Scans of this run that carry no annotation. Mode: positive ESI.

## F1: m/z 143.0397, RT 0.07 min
```text
120.0236(1.00),
84.9598(0.48),
97.0077(0.24),
102.9702(0.09),
102.0131(0.08),
78.9971(0.05),
120.9807(0.03),
60.9581(0.03),
60.9869(0.03),
143.0398(0.02)
```

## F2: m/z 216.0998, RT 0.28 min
```text
152.9388(1.00),
84.9598(0.52),
151.9403(0.47),
157.0261(0.41),
134.9279(0.26),
80.9479(0.15),
170.9494(0.15),
175.9547(0.12),
133.9293(0.11),
192.9766(0.08)
```

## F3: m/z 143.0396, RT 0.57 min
```text
120.0236(1.00),
84.9598(0.36),
97.0076(0.22),
102.0130(0.08),
102.9702(0.07),
78.9972(0.05),
120.9810(0.02),
102.0218(0.02),
60.9581(0.02),
60.9869(0.02)
```

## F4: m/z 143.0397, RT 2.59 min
```text
120.0237(1.00),
97.0077(0.27),
84.9598(0.22),
79.0181(0.08),
102.0132(0.07),
78.9973(0.06),
60.9581(0.06),
102.9705(0.04),
88.0233(0.04),
60.9869(0.03)
```

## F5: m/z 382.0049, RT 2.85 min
```text
358.9890(1.00),
340.9783(0.25),
376.9988(0.22),
172.1235(0.04),
200.2232(0.04),
347.3314(0.04),
276.1786(0.04),
97.9846(0.04),
164.0788(0.04)
```

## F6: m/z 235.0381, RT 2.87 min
```text
235.0384(1.00),
200.0693(0.28),
169.1842(0.04),
150.0761(0.04)
```

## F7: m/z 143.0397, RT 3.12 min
```text
120.0237(1.00),
97.0077(0.25),
84.9599(0.19),
79.0181(0.11),
102.0130(0.07),
60.9581(0.07),
78.9973(0.07),
88.0233(0.05),
60.9868(0.03),
102.9703(0.03)
```

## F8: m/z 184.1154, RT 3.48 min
```text
84.9598(1.00),
95.0160(0.38),
60.9581(0.33),
161.0995(0.31),
102.9702(0.20),
81.0701(0.18),
101.9844(0.17),
79.0211(0.14),
162.0076(0.14),
143.9974(0.13)
```

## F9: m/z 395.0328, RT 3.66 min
```text
385.0489(1.00),
367.0389(0.87),
355.0455(0.20),
368.0434(0.05),
352.0142(0.05),
370.0240(0.05),
395.0356(0.04),
142.9276(0.03),
183.0567(0.03),
240.7982(0.03)
```

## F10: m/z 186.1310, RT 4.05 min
```text
163.1153(1.00),
84.9599(0.72),
79.0213(0.53),
93.0368(0.52),
88.0216(0.45),
95.0160(0.35),
61.0107(0.20),
75.0263(0.15),
145.1047(0.13),
83.0859(0.12)
```

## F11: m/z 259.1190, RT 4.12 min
```text
259.1183(1.00),
244.0948(0.13),
243.0865(0.12),
160.9855(0.07),
105.9840(0.06),
112.9539(0.06)
```

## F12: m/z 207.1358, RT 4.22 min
```text
84.9598(1.00),
143.9968(0.29),
125.9862(0.18),
102.9702(0.17),
207.1355(0.04),
120.9806(0.04),
162.0072(0.03),
184.9692(0.02)
```

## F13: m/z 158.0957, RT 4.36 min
```text
158.0965(1.00),
125.0027(0.44),
117.9595(0.31),
106.9920(0.18),
97.0076(0.14),
56.9654(0.12),
134.9727(0.10),
102.0911(0.07),
75.9450(0.07),
115.9639(0.06)
```

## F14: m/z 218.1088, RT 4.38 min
```text
218.1091(1.00),
203.0855(0.25),
204.0890(0.03),
202.0777(0.02),
172.9528(0.01)
```

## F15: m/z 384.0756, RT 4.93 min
```text
384.0755(1.00),
316.0840(0.27),
328.0867(0.19),
346.0955(0.06),
334.0955(0.05),
298.0756(0.04),
316.0504(0.04),
234.8192(0.04),
317.0877(0.04),
149.1692(0.04)
```

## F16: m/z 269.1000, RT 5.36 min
```text
269.1000(1.00),
212.1071(0.32),
184.1121(0.14),
213.1104(0.12),
185.1156(0.04),
240.1021(0.03)
```

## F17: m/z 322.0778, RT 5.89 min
```text
299.0615(1.00),
281.0509(0.15),
300.0623(0.14),
283.0299(0.14),
121.1221(0.02),
58.8875(0.02)
```

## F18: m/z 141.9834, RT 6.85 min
```text
79.0181(1.00),
88.0232(0.45),
118.9674(0.38),
70.0129(0.17),
60.9583(0.09),
56.9652(0.08),
59.9307(0.07),
120.0237(0.05),
75.1001(0.05),
60.0446(0.04)
```

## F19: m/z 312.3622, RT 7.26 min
```text
312.3618(1.00),
248.9002(0.41),
192.9110(0.18),
266.9110(0.09),
84.9596(0.08),
174.9003(0.08),
220.9052(0.06),
238.9148(0.06),
230.8881(0.05),
93.0766(0.04)
```

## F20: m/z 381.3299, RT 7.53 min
```text
381.3295(1.00),
145.0431(0.24),
129.0475(0.10),
247.0768(0.07),
346.9914(0.06),
256.9545(0.06),
63.0425(0.05),
243.7817(0.05)
```

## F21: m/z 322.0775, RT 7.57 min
```text
299.0613(1.00),
300.0632(0.17),
283.0302(0.15),
281.0502(0.13),
266.9951(0.02),
273.0536(0.01),
223.1099(0.01),
134.1195(0.01)
```

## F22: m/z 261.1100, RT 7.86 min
```text
261.1093(1.00),
58.0657(0.40),
85.9171(0.38),
74.9733(0.29)
```

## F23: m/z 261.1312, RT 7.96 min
```text
261.1311(1.00),
224.6029(0.07),
232.4392(0.07),
54.9211(0.06),
57.7168(0.06),
63.4446(0.06),
121.8037(0.06),
70.3598(0.06),
66.5109(0.05)
```

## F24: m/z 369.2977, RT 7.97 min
```text
369.2976(1.00),
205.9495(0.05)
```

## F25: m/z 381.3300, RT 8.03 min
```text
381.3295(1.00),
145.0426(0.24),
129.0482(0.22),
363.3184(0.09),
365.2978(0.04),
194.1592(0.03),
107.9941(0.03),
278.7779(0.03),
174.9180(0.02)
```

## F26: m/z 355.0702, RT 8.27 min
```text
91.0574(1.00),
285.0094(0.49),
73.0471(0.39),
355.0702(0.33),
95.0160(0.16),
93.0367(0.11),
268.9777(0.10),
117.0728(0.10),
75.0263(0.09),
79.0212(0.09)
```

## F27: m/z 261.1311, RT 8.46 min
```text
261.1318(1.00),
58.0657(0.04),
55.0023(0.04),
52.9313(0.03),
90.0310(0.03)
```

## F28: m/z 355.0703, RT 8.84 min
```text
91.0574(1.00),
285.0092(0.47),
355.0701(0.38),
73.0471(0.36),
95.0160(0.23),
117.0732(0.16),
93.0366(0.15),
79.0212(0.11),
268.9778(0.09),
331.3016(0.08)
```

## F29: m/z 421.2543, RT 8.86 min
```text
357.2090(1.00),
375.2183(0.32),
339.1975(0.32),
337.1824(0.14),
335.1651(0.13),
355.1912(0.09),
321.1429(0.08),
146.9814(0.08),
253.9491(0.07)
```

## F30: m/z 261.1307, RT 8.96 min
```text
261.1309(1.00),
202.0969(0.05),
248.0468(0.03),
68.9973(0.03),
58.9660(0.03),
142.1746(0.03)
```

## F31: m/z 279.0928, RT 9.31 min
```text
279.0936(1.00),
219.0570(0.11),
124.0866(0.09),
263.1347(0.06)
```

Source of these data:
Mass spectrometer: Q Exactive
Material: six-compound sulfonamide standard mix (sulfamethizole, sulfachloropyridazine, sulfadimethoxine and others)
Run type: standard
Method: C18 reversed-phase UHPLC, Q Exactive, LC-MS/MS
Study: ONR - Primary - Standards
Keywords: metabolomics, ONR, SEED, Standards
MassIVE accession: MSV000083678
